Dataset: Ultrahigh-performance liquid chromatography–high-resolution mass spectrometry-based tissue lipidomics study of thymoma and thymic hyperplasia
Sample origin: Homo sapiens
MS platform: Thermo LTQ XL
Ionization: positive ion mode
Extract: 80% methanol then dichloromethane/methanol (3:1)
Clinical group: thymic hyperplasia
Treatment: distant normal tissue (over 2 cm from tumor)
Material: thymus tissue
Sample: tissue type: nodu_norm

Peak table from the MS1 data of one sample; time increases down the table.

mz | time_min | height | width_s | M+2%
146.165 | 0.10 | 5.0e3 | 9 | -
161.071 | 0.19 | 3.9e3 | 19 | -
151.096 | 0.21 | 3.5e3 | 16 | -
198.144 | 0.28 | 7.5e3 | 4 | -
453.386 | 0.28 | 3.8e3 | 28 | -
339.336 | 0.29 | 3.4e3 | 6 | -
860.562 | 0.33 | 3.3e3 | 9 | -
429.395 | 0.35 | 8.9e3 | 10 | -
385.342 | 0.35 | 7.6e3 | 13 | -
429.417 | 0.38 | 7.6e3 | 17 | -
368.425 | 0.38 | 7.2e3 | 12 | -
768.688 | 0.38 | 5.6e3 | 8 | -
861.234 | 0.38 | 3.6e3 | 9 | -
382.332 | 0.40 | 2.2e4 | 12 | -
356.352 | 0.40 | 1.2e4 | 13 | -
789.667 | 0.40 | 5.5e3 | 10 | -
919.597 | 0.40 | 3.4e3 | 6 | -
358.368 | 0.42 | 4.5e4 | 13 | -
330.337 | 0.42 | 2.3e4 | 17 | -
443.394 | 0.42 | 2.1e4 | 18 | -
412.378 | 0.42 | 1.6e4 | 13 | -
675.674 | 0.42 | 1.1e4 | 12 | -
485.467 | 0.42 | 7.9e3 | 13 | -
434.323 | 0.42 | 7.4e3 | 13 | -
312.362 | 0.42 | 3.8e3 | 6 | -
488.393 | 0.42 | 3.5e3 | 9 | -
415.389 | 0.43 | 1.0e4 | 12 | -
356.315 | 0.43 | 9.0e3 | 13 | -
336.326 | 0.43 | 7.3e3 | 12 | -
428.336 | 0.43 | 6.2e3 | 16 | -
429.421 | 0.43 | 5.7e3 | 11 | -
767.685 | 0.45 | 1.3e4 | 7 | -
388.393 | 0.45 | 5.0e3 | 20 | -
650.394 | 0.47 | 3.4e4 | 6 | -
606.368 | 0.47 | 3.2e4 | 6 | -
716.432 | 0.47 | 2.1e4 | 6 | -
384.323 | 0.47 | 8.5e3 | 10 | -
533.339 | 0.47 | 6.2e3 | 4 | -
527.659 | 0.47 | 6.0e3 | 7 | -
651.405 | 0.47 | 5.5e3 | 6 | -
241.204 | 0.48 | 4.8e4 | 5 | -
457.435 | 0.48 | 4.6e4 | 6 | -
628.381 | 0.48 | 3.3e4 | 5 | -
672.407 | 0.48 | 2.8e4 | 7 | -
694.420 | 0.48 | 2.7e4 | 7 | -
584.354 | 0.48 | 2.6e4 | 5 | -
562.343 | 0.48 | 2.1e4 | 6 | -
540.328 | 0.48 | 1.5e4 | 6 | -
738.444 | 0.48 | 1.1e4 | 6 | -
738.458 | 0.48 | 1.1e4 | 6 | -
443.420 | 0.48 | 8.5e3 | 7 | -
760.458 | 0.48 | 7.7e3 | 5 | -
527.209 | 0.48 | 7.5e3 | 9 | -
421.259 | 0.48 | 5.5e3 | 6 | -
358.201 | 0.50 | 4.5e4 | 7 | -
173.078 | 0.50 | 3.2e4 | 4 | -
106.086 | 0.50 | 3.2e4 | 5 | -
328.233 | 0.50 | 2.8e4 | 7 | -
608.383 | 0.50 | 2.6e4 | 7 | -
652.409 | 0.50 | 2.3e4 | 6 | -
132.076 | 0.50 | 2.2e4 | 6 | -
327.201 | 0.50 | 1.9e4 | 7 | -
518.317 | 0.50 | 1.8e4 | 11 | -
202.180 | 0.50 | 1.3e4 | 6 | -
372.260 | 0.50 | 1.2e4 | 5 | -
429.170 | 0.50 | 1.2e4 | 8 | -
338.330 | 0.50 | 1.1e4 | 7 | -
423.274 | 0.50 | 1.1e4 | 4 | -
137.071 | 0.50 | 9.8e3 | 7 | -
104.110 | 0.50 | 9.3e3 | 6 | -
401.262 | 0.50 | 9.0e3 | 7 | -
692.405 | 0.50 | 8.1e3 | 5 | -
648.377 | 0.50 | 6.5e3 | 4 | -
533.321 | 0.50 | 5.8e3 | 6 | -
717.446 | 0.50 | 5.0e3 | 4 | -
498.308 | 0.50 | 4.8e3 | 5 | -
168.123 | 0.52 | 4.7e4 | 5 | -
166.086 | 0.52 | 3.2e4 | 6 | -
306.264 | 0.52 | 2.9e4 | 6 | -
240.181 | 0.52 | 2.3e4 | 6 | -
451.218 | 0.52 | 2.0e4 | 5 | -
151.096 | 0.52 | 1.9e4 | 6 | -
270.191 | 0.52 | 1.9e4 | 4 | -
636.397 | 0.52 | 1.6e4 | 7 | -
159.028 | 0.52 | 1.5e4 | 4 | -
592.370 | 0.52 | 1.5e4 | 6 | -
680.423 | 0.52 | 1.3e4 | 4 | -
548.343 | 0.52 | 1.2e4 | 7 | -
696.435 | 0.52 | 1.2e4 | 6 | -
584.362 | 0.52 | 8.9e3 | 9 | -
724.448 | 0.52 | 8.9e3 | 5 | -
209.139 | 0.52 | 7.9e3 | 5 | -
496.302 | 0.52 | 7.0e3 | 6 | -
258.110 | 0.52 | 6.3e3 | 5 | -
172.133 | 0.53 | 4.1e4 | 6 | -
357.232 | 0.53 | 3.1e4 | 6 | -
141.113 | 0.53 | 2.3e4 | 7 | -
251.186 | 0.53 | 2.2e4 | 5 | -
233.079 | 0.53 | 2.0e4 | 4 | -
186.149 | 0.53 | 1.9e4 | 6 | -
246.171 | 0.53 | 1.3e4 | 5 | -
481.259 | 0.53 | 9.4e3 | 4 | -
203.064 | 0.53 | 8.6e3 | 6 | -
481.688 | 0.53 | 8.0e3 | 7 | -
453.208 | 0.55 | 4.1e4 | 5 | -
530.231 | 0.55 | 3.8e4 | 8 | -
244.191 | 0.55 | 3.5e4 | 7 | -
214.180 | 0.55 | 2.7e4 | 5 | -
114.091 | 0.55 | 2.4e4 | 6 | -
497.233 | 0.55 | 2.2e4 | 5 | -
429.253 | 0.55 | 2.2e4 | 6 | -
541.211 | 0.55 | 1.7e4 | 6 | -
273.255 | 0.55 | 1.7e4 | 5 | -
200.165 | 0.55 | 1.7e4 | 5 | -
227.128 | 0.55 | 1.7e4 | 6 | -
257.223 | 0.55 | 1.5e4 | 5 | -
289.162 | 0.55 | 1.3e4 | 4 | -
147.080 | 0.55 | 9.5e3 | 5 | -
216.160 | 0.56 | 5.2e4 | 11 | -
505.410 | 0.56 | 4.7e4 | 4 | -
774.493 | 0.56 | 4.1e4 | 6 | -
810.487 | 0.56 | 3.9e4 | 5 | -
100.075 | 0.56 | 3.6e4 | 5 | -
488.299 | 0.56 | 3.4e4 | 10 | -
479.358 | 0.56 | 3.3e4 | 4 | -
446.252 | 0.56 | 2.9e4 | 12 | -
334.295 | 0.56 | 2.8e4 | 8 | -
250.178 | 0.56 | 2.0e4 | 4 | -
460.291 | 0.56 | 1.7e4 | 8 | -
398.247 | 0.56 | 1.3e4 | 4 | -
504.318 | 0.56 | 1.2e4 | 7 | -
200.013 | 0.56 | 9.9e3 | 6 | -
518.309 | 0.58 | 4.7e4 | 5 | -
377.261 | 0.58 | 4.2e4 | 4 | -
819.414 | 0.58 | 4.1e4 | 6 | -
780.464 | 0.58 | 3.8e4 | 5 | -
393.247 | 0.58 | 2.9e4 | 7 | -
474.284 | 0.58 | 2.7e4 | 9 | -
632.253 | 0.58 | 2.6e4 | 10 | -
650.462 | 0.58 | 2.0e4 | 4 | -
415.201 | 0.58 | 1.8e4 | 6 | -
789.480 | 0.58 | 1.6e4 | 4 | -
241.595 | 0.58 | 8.0e3 | 6 | -
200.018 | 0.59 | 3.8e4 | 5 | -
839.353 | 0.59 | 3.3e4 | 5 | -
796.580 | 0.59 | 3.0e4 | 7 | -
789.464 | 0.59 | 2.7e4 | 6 | -
432.198 | 0.59 | 2.7e4 | 10 | -
394.299 | 0.59 | 2.4e4 | 10 | -
436.235 | 0.59 | 2.4e4 | 4 | -
783.435 | 0.59 | 2.3e4 | 5 | -
818.409 | 0.59 | 1.9e4 | 8 | -
432.297 | 0.59 | 1.7e4 | 5 | -
813.460 | 0.59 | 1.6e4 | 6 | -
774.506 | 0.59 | 1.6e4 | 6 | -
291.273 | 0.59 | 1.6e4 | 13 | -
781.480 | 0.59 | 1.4e4 | 5 | -
824.600 | 0.59 | 1.4e4 | 6 | -
502.316 | 0.59 | 1.3e4 | 11 | -
532.698 | 0.59 | 9.5e3 | 7 | -
849.441 | 0.61 | 4.6e4 | 3 | -
847.459 | 0.61 | 3.8e4 | 5 | -
394.277 | 0.61 | 2.9e4 | 6 | -
660.444 | 0.61 | 2.4e4 | 5 | -
388.184 | 0.61 | 2.3e4 | 8 | -
450.378 | 0.61 | 2.0e4 | 6 | -
814.447 | 0.61 | 1.3e4 | 4 | -
338.331 | 0.61 | 1.2e4 | 15 | -
407.301 | 0.61 | 1.2e4 | 7 | -
476.263 | 0.61 | 1.2e4 | 11 | -
451.354 | 0.61 | 9.4e3 | 5 | -
1143.789 | 0.62 | 4.8e4 | 6 | 29
693.550 | 0.62 | 4.8e4 | 6 | -
621.274 | 0.62 | 4.4e4 | 9 | -
338.334 | 0.62 | 2.1e4 | 7 | -
751.509 | 0.62 | 2.0e4 | 5 | -
399.250 | 0.62 | 2.0e4 | 5 | -
404.216 | 0.62 | 1.7e4 | 8 | -
177.127 | 0.62 | 1.5e4 | 4 | -
555.524 | 0.62 | 1.4e4 | 4 | -
829.542 | 0.62 | 1.3e4 | 8 | -
447.332 | 0.62 | 1.1e4 | 11 | -
397.197 | 0.62 | 1.0e4 | 4 | -
1025.780 | 0.64 | 2.8e4 | 5 | -
435.231 | 0.64 | 2.7e4 | 5 | -
605.498 | 0.64 | 2.6e4 | 5 | -
393.319 | 0.64 | 2.5e4 | 7 | -
376.247 | 0.64 | 2.5e4 | 6 | -
676.482 | 0.64 | 2.5e4 | 7 | -
851.412 | 0.64 | 2.3e4 | 7 | -
409.281 | 0.64 | 2.3e4 | 5 | -
108.061 | 0.64 | 2.3e4 | 9 | -
429.506 | 0.64 | 2.2e4 | 7 | -
720.508 | 0.64 | 2.0e4 | 5 | -
606.502 | 0.64 | 2.0e4 | 4 | -
641.533 | 0.64 | 1.9e4 | 6 | -
741.489 | 0.64 | 1.8e4 | 9 | -
438.177 | 0.64 | 1.7e4 | 5 | -
502.279 | 0.64 | 1.6e4 | 10 | -
302.172 | 0.64 | 1.3e4 | 10 | -
486.284 | 0.64 | 1.2e4 | 6 | -
764.535 | 0.64 | 1.2e4 | 4 | -
135.078 | 0.64 | 1.1e4 | 10 | -
198.065 | 0.64 | 1.0e4 | 13 | -
241.599 | 0.64 | 9.9e3 | 6 | -
116.052 | 0.64 | 9.7e3 | 17 | -
1142.287 | 0.64 | 8.4e3 | 7 | -
600.424 | 0.64 | 8.1e3 | 5 | -
274.245 | 0.65 | 3.4e4 | 3 | -
437.175 | 0.65 | 3.0e4 | 5 | -
274.303 | 0.65 | 2.8e4 | 7 | -
763.991 | 0.65 | 2.8e4 | 7 | -
478.382 | 0.65 | 2.2e4 | 12 | -
732.516 | 0.65 | 1.8e4 | 5 | -
415.224 | 0.65 | 1.8e4 | 8 | -
808.027 | 0.65 | 1.8e4 | 4 | -
478.320 | 0.65 | 1.6e4 | 7 | -
432.181 | 0.65 | 1.6e4 | 7 | -
415.228 | 0.65 | 1.5e4 | 4 | -
460.241 | 0.65 | 1.3e4 | 7 | -
463.362 | 0.65 | 1.2e4 | 11 | -
488.305 | 0.65 | 1.1e4 | 13 | -
479.324 | 0.65 | 9.4e3 | 4 | -
274.294 | 0.66 | 4.7e4 | 6 | -
397.269 | 0.66 | 4.0e4 | 6 | -
763.490 | 0.66 | 4.0e4 | 7 | -
785.503 | 0.66 | 3.2e4 | 8 | -
741.477 | 0.66 | 3.1e4 | 8 | -
763.501 | 0.66 | 3.0e4 | 8 | -
275.283 | 0.66 | 2.9e4 | 6 | -
432.203 | 0.66 | 2.7e4 | 6 | -
266.285 | 0.66 | 2.4e4 | 8 | -
460.283 | 0.66 | 2.2e4 | 7 | -
273.494 | 0.66 | 2.2e4 | 12 | -
460.254 | 0.66 | 2.1e4 | 9 | -
186.221 | 0.66 | 2.1e4 | 5 | -
800.072 | 0.66 | 1.8e4 | 8 | -
807.515 | 0.66 | 1.7e4 | 10 | -
488.262 | 0.66 | 1.3e4 | 10 | -
318.277 | 0.66 | 1.1e4 | 7 | -
256.228 | 0.66 | 1.0e4 | 7 | -
786.020 | 0.66 | 8.6e3 | 9 | -
535.309 | 0.68 | 2.9e4 | 5 | -
450.203 | 0.68 | 2.4e4 | 6 | -
675.439 | 0.68 | 2.3e4 | 9 | -
394.282 | 0.68 | 2.1e4 | 4 | -
785.517 | 0.68 | 2.0e4 | 3 | -
719.474 | 0.68 | 2.0e4 | 4 | -
294.243 | 0.68 | 1.1e4 | 10 | -
452.201 | 0.68 | 9.4e3 | 5 | -
631.412 | 0.69 | 2.2e4 | 7 | -
653.425 | 0.69 | 1.9e4 | 7 | -
653.925 | 0.69 | 1.7e4 | 7 | -
460.286 | 0.69 | 1.6e4 | 6 | -
686.460 | 0.69 | 1.2e4 | 4 | -
665.544 | 0.69 | 9.8e3 | 4 | -
792.569 | 0.69 | 9.0e3 | 6 | -
694.451 | 0.69 | 8.5e3 | 4 | -
697.451 | 0.71 | 3.2e4 | 9 | -
329.230 | 0.71 | 2.2e4 | 5 | -
285.204 | 0.71 | 2.1e4 | 5 | -
397.200 | 0.71 | 1.8e4 | 7 | -
665.533 | 0.71 | 1.7e4 | 4 | -
294.207 | 0.71 | 1.7e4 | 7 | -
716.508 | 0.71 | 1.5e4 | 5 | -
414.227 | 0.71 | 1.3e4 | 5 | -
675.949 | 0.71 | 1.1e4 | 5 | -
752.512 | 0.71 | 9.5e3 | 5 | -
764.492 | 0.71 | 9.2e3 | 7 | -
442.257 | 0.71 | 7.5e3 | 5 | -
719.462 | 0.72 | 2.8e4 | 9 | -
664.461 | 0.72 | 2.0e4 | 5 | -
227.165 | 0.72 | 1.5e4 | 11 | -
366.284 | 0.72 | 1.4e4 | 5 | -
748.539 | 0.72 | 1.2e4 | 6 | -
241.178 | 0.72 | 1.0e4 | 5 | -
478.818 | 0.72 | 8.4e3 | 8 | -
280.263 | 0.74 | 3.1e4 | 12 | -
620.435 | 0.74 | 2.6e4 | 7 | -
258.280 | 0.74 | 2.2e4 | 5 | -
328.357 | 0.74 | 1.7e4 | 5 | -
704.514 | 0.74 | 1.6e4 | 6 | -
376.321 | 0.74 | 1.5e4 | 5 | -
360.978 | 0.74 | 1.5e4 | 5 | -
245.175 | 0.74 | 1.1e4 | 8 | -
628.457 | 0.74 | 1.1e4 | 5 | -
366.300 | 0.74 | 1.1e4 | 9 | -
356.316 | 0.74 | 8.8e3 | 28 | -
280.256 | 0.74 | 8.6e3 | 4 | -
898.607 | 0.74 | 6.4e3 | 5 | -
576.409 | 0.75 | 4.9e4 | 5 | -
616.461 | 0.75 | 4.1e4 | 6 | -
358.980 | 0.75 | 4.0e4 | 5 | -
317.115 | 0.75 | 3.3e4 | 5 | -
314.342 | 0.75 | 3.1e4 | 6 | -
660.486 | 0.75 | 3.0e4 | 5 | -
286.274 | 0.75 | 1.7e4 | 8 | -
531.858 | 0.75 | 1.4e4 | 6 | -
267.172 | 0.75 | 1.2e4 | 4 | -
265.144 | 0.75 | 1.1e4 | 6 | -
322.259 | 0.75 | 1.0e4 | 6 | -
797.311 | 0.75 | 9.9e3 | 6 | -
597.396 | 0.75 | 7.4e3 | 6 | -
269.248 | 0.75 | 6.2e3 | 6 | -
259.191 | 0.77 | 2.9e4 | 6 | -
232.206 | 0.77 | 2.4e4 | 5 | -
341.316 | 0.77 | 2.2e4 | 8 | -
272.296 | 0.77 | 2.2e4 | 5 | -
854.582 | 0.77 | 1.7e4 | 6 | -
780.533 | 0.77 | 1.5e4 | 7 | -
506.252 | 0.77 | 1.4e4 | 6 | -
318.241 | 0.77 | 1.4e4 | 8 | -
868.573 | 0.77 | 1.3e4 | 7 | -
553.369 | 0.77 | 1.2e4 | 6 | -
604.416 | 0.77 | 1.1e4 | 11 | -
564.294 | 0.77 | 9.6e3 | 6 | -
276.218 | 0.77 | 9.6e3 | 4 | -
421.234 | 0.77 | 8.7e3 | 4 | -
575.380 | 0.77 | 8.4e3 | 6 | -
830.547 | 0.77 | 8.3e3 | 7 | -
786.520 | 0.77 | 8.2e3 | 6 | -
868.588 | 0.77 | 8.1e3 | 7 | -
912.601 | 0.77 | 7.6e3 | 5 | -
232.173 | 0.79 | 4.3e4 | 5 | -
766.529 | 0.79 | 3.4e4 | 6 | -
368.425 | 0.79 | 2.8e4 | 6 | -
321.149 | 0.79 | 2.7e4 | 6 | -
384.312 | 0.79 | 2.5e4 | 6 | -
810.555 | 0.79 | 2.4e4 | 6 | -
406.138 | 0.79 | 2.2e4 | 6 | -
487.330 | 0.79 | 2.0e4 | 6 | -
824.547 | 0.79 | 1.9e4 | 6 | -
799.327 | 0.79 | 1.8e4 | 6 | -
370.331 | 0.79 | 1.6e4 | 7 | -
405.260 | 0.79 | 1.5e4 | 6 | -
472.362 | 0.79 | 1.2e4 | 6 | -
392.316 | 0.79 | 1.2e4 | 6 | -
443.673 | 0.79 | 1.1e4 | 7 | -
372.347 | 0.79 | 1.0e4 | 6 | -
390.110 | 0.79 | 1.0e4 | 5 | -
449.287 | 0.79 | 1.0e4 | 5 | -
361.234 | 0.79 | 9.1e3 | 5 | -
456.803 | 0.79 | 9.0e3 | 5 | -
465.260 | 0.79 | 8.3e3 | 6 | -
383.278 | 0.79 | 7.0e3 | 6 | -
658.471 | 0.79 | 6.9e3 | 4 | -
570.419 | 0.79 | 6.4e3 | 6 | -
404.354 | 0.79 | 5.2e3 | 6 | -
335.279 | 0.80 | 3.2e4 | 6 | -
324.217 | 0.80 | 2.7e4 | 7 | -
428.336 | 0.80 | 2.5e4 | 7 | -
520.338 | 0.80 | 2.2e4 | 6 | -
692.469 | 0.80 | 2.0e4 | 9 | -
648.443 | 0.80 | 1.8e4 | 9 | -
509.342 | 0.80 | 1.5e4 | 8 | -
502.291 | 0.80 | 1.4e4 | 6 | -
368.315 | 0.80 | 1.1e4 | 8 | -
204.175 | 0.80 | 7.7e3 | 6 | -
294.264 | 0.80 | 7.6e3 | 8 | -
486.342 | 0.80 | 5.6e3 | 4 | -
702.497 | 0.80 | 5.1e3 | 5 | -
241.598 | 0.80 | 5.0e3 | 6 | -
520.268 | 0.80 | 4.7e3 | 5 | -
228.269 | 0.82 | 4.7e4 | 5 | -
418.388 | 0.82 | 4.4e4 | 6 | -
562.318 | 0.82 | 2.6e4 | 6 | -
736.495 | 0.82 | 2.5e4 | 8 | -
313.235 | 0.82 | 2.3e4 | 6 | -
780.520 | 0.82 | 2.3e4 | 7 | -
343.332 | 0.82 | 2.2e4 | 7 | -
465.316 | 0.82 | 1.6e4 | 6 | -
200.022 | 0.82 | 1.1e4 | 8 | -
276.233 | 0.82 | 1.1e4 | 6 | -
357.261 | 0.82 | 9.0e3 | 6 | -
329.209 | 0.82 | 8.9e3 | 4 | -
534.284 | 0.82 | 7.4e3 | 6 | -
574.318 | 0.82 | 7.3e3 | 7 | -
454.373 | 0.82 | 5.8e3 | 5 | -
560.391 | 0.82 | 5.6e3 | 6 | -
300.290 | 0.83 | 4.9e4 | 7 | -
502.372 | 0.83 | 4.5e4 | 7 | -
324.290 | 0.83 | 2.8e4 | 6 | -
398.232 | 0.83 | 2.8e4 | 6 | -
287.222 | 0.83 | 2.8e4 | 7 | -
444.403 | 0.83 | 2.4e4 | 6 | -
269.209 | 0.83 | 1.2e4 | 7 | -
350.305 | 0.83 | 1.0e4 | 11 | -
384.322 | 0.83 | 7.6e3 | 14 | -
442.316 | 0.83 | 6.3e3 | 5 | -
458.347 | 0.85 | 2.9e4 | 6 | -
304.248 | 0.85 | 2.6e4 | 7 | -
611.410 | 0.85 | 1.7e4 | 3 | -
631.609 | 0.85 | 1.6e4 | 6 | -
443.395 | 0.85 | 1.4e4 | 14 | -
478.291 | 0.85 | 1.3e4 | 6 | -
445.689 | 0.85 | 1.1e4 | 6 | -
429.498 | 0.85 | 7.8e3 | 12 | -
514.845 | 0.85 | 7.7e3 | 7 | -
688.520 | 0.85 | 7.6e3 | 4 | -
438.342 | 0.85 | 5.6e3 | 5 | -
